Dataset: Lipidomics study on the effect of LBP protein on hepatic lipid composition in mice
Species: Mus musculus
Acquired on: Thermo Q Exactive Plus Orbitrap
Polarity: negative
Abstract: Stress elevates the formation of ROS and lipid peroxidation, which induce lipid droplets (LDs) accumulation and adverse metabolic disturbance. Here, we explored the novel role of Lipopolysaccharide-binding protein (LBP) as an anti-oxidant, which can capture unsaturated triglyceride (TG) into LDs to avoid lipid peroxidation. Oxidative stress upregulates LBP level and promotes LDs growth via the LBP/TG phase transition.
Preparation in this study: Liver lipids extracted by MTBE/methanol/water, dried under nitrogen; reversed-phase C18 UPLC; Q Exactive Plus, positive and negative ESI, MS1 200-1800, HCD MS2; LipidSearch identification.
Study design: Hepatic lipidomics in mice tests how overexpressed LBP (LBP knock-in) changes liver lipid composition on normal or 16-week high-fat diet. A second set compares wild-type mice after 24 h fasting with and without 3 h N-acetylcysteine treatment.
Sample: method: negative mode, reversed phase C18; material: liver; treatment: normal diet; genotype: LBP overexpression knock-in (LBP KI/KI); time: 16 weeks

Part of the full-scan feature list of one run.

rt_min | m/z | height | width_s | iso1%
7.25 | 385.936 | 4.7e4 | 83 | -
7.27 | 504.862 | 1.1e5 | 139 | -
7.27 | 316.873 | 6.6e4 | 34 | -
7.30 | 652.453 | 1.3e5 | 5 | -
7.30 | 922.557 | 1.2e5 | 5 | -
7.30 | 799.529 | 1.2e5 | 8 | -
7.30 | 743.483 | 1.1e5 | 7 | -
7.30 | 843.499 | 5.8e4 | 5 | -
7.32 | 694.426 | 1.3e5 | 7 | -
7.32 | 664.417 | 1.1e5 | 5 | -
7.32 | 1506.746 | 9.2e4 | 5 | 86
7.32 | 303.143 | 4.5e4 | 33 | -
7.34 | 1438.759 | 2.0e5 | 7 | 76
7.34 | 784.488 | 1.4e5 | 7 | 49
7.34 | 772.509 | 7.1e4 | 7 | -
7.34 | 874.540 | 5.2e4 | 5 | -
7.36 | 794.502 | 6.3e4 | 7 | -
7.36 | 845.529 | 5.6e4 | 12 | -
7.36 | 214.949 | 5.1e4 | 24 | -
7.39 | 704.447 | 2.2e5 | 5 | 38
7.39 | 916.528 | 1.6e5 | 8 | 64
7.39 | 446.374 | 1.1e5 | 7 | -
7.39 | 901.541 | 8.5e4 | 5 | -
7.39 | 986.517 | 6.9e4 | 8 | -
7.39 | 243.086 | 4.4e4 | 70 | -
7.39 | 240.869 | 4.3e4 | 68 | -
7.41 | 869.514 | 1.1e5 | 10 | 72
7.43 | 831.499 | 2.9e5 | 8 | 41
7.43 | 322.902 | 1.2e5 | 161 | -
7.43 | 442.892 | 1.2e5 | 145 | -
7.43 | 396.889 | 6.4e4 | 49 | -
7.43 | 270.214 | 5.9e4 | 37 | -
7.46 | 734.474 | 2.4e5 | 5 | -
7.46 | 1167.694 | 1.6e5 | 7 | 72
7.46 | 435.891 | 1.1e5 | 111 | 21
7.46 | 645.506 | 7.9e4 | 5 | -
7.48 | 1151.699 | 2.9e5 | 7 | 57
7.48 | 890.512 | 2.3e5 | 7 | 46
7.48 | 958.499 | 8.0e4 | 7 | 74
7.48 | 392.893 | 4.6e4 | 115 | -
7.50 | 798.525 | 4.0e5 | 8 | 46
7.50 | 795.515 | 2.6e5 | 7 | 57
7.50 | 866.512 | 1.2e5 | 8 | 59
7.52 | 719.531 | 2.0e5 | 7 | 49
7.52 | 374.904 | 1.2e5 | 146 | -
7.52 | 439.886 | 9.0e4 | 123 | -
7.52 | 285.907 | 6.2e4 | 19 | -
7.52 | 630.474 | 5.2e4 | 7 | -
7.52 | 307.854 | 4.7e4 | 20 | -
7.52 | 406.878 | 4.2e4 | 116 | -
7.54 | 1017.489 | 3.4e5 | 7 | 49
7.54 | 892.527 | 3.3e5 | 7 | 49
7.54 | 857.514 | 2.2e5 | 8 | 62
7.54 | 837.485 | 1.8e5 | 5 | -
7.54 | 960.514 | 1.3e5 | 7 | -
7.54 | 1079.458 | 9.1e4 | 5 | -
7.54 | 1011.473 | 8.9e4 | 5 | -
7.54 | 1028.503 | 7.5e4 | 7 | -
7.54 | 813.510 | 7.3e4 | 10 | 81
7.54 | 902.541 | 6.7e4 | 8 | -
7.54 | 656.451 | 5.9e4 | 5 | -
7.54 | 214.013 | 5.9e4 | 11 | -
7.54 | 201.148 | 4.6e4 | 23 | -
7.57 | 694.426 | 2.4e5 | 7 | 28
7.57 | 664.416 | 2.3e5 | 5 | -
7.57 | 1085.475 | 1.8e5 | 7 | -
7.57 | 845.513 | 1.3e5 | 7 | -
7.57 | 821.529 | 1.0e5 | 18 | -
7.57 | 271.190 | 7.4e4 | 68 | -
7.57 | 981.437 | 5.5e4 | 15 | -
7.57 | 311.932 | 4.9e4 | 135 | -
7.57 | 571.866 | 4.2e4 | 8 | -
7.59 | 226.964 | 1.5e5 | 287 | -
7.59 | 778.510 | 1.3e5 | 6 | -
7.59 | 855.500 | 7.5e4 | 7 | 42
7.59 | 901.542 | 6.5e4 | 7 | -
7.59 | 513.340 | 4.5e4 | 49 | -
7.59 | 316.034 | 4.4e4 | 61 | -
7.61 | 1052.502 | 2.4e5 | 7 | 77
7.61 | 966.543 | 2.0e5 | 6 | 53
7.61 | 1120.487 | 1.4e5 | 6 | -
7.61 | 1046.484 | 1.0e5 | 6 | -
7.61 | 974.487 | 8.1e4 | 6 | -
7.61 | 1035.533 | 6.9e4 | 6 | -
7.61 | 455.099 | 6.8e4 | 10 | -
7.61 | 710.473 | 6.5e4 | 6 | -
7.61 | 1096.490 | 5.1e4 | 8 | -
7.61 | 215.067 | 4.6e4 | 16 | -
7.64 | 838.512 | 1.3e5 | 6 | -
7.64 | 978.496 | 9.2e4 | 7 | -
7.64 | 840.505 | 7.3e4 | 7 | -
7.64 | 212.135 | 5.5e4 | 7 | -
7.66 | 219.843 | 7.1e4 | 30 | -
7.66 | 205.024 | 4.9e4 | 57 | -
7.66 | 327.252 | 4.4e4 | 21 | -
7.68 | 760.488 | 2.3e5 | 8 | -
7.68 | 792.578 | 1.6e5 | 5 | -
7.68 | 527.392 | 5.4e4 | 102 | -
7.71 | 745.546 | 2.7e5 | 7 | 34
7.71 | 886.433 | 8.4e4 | 8 | -
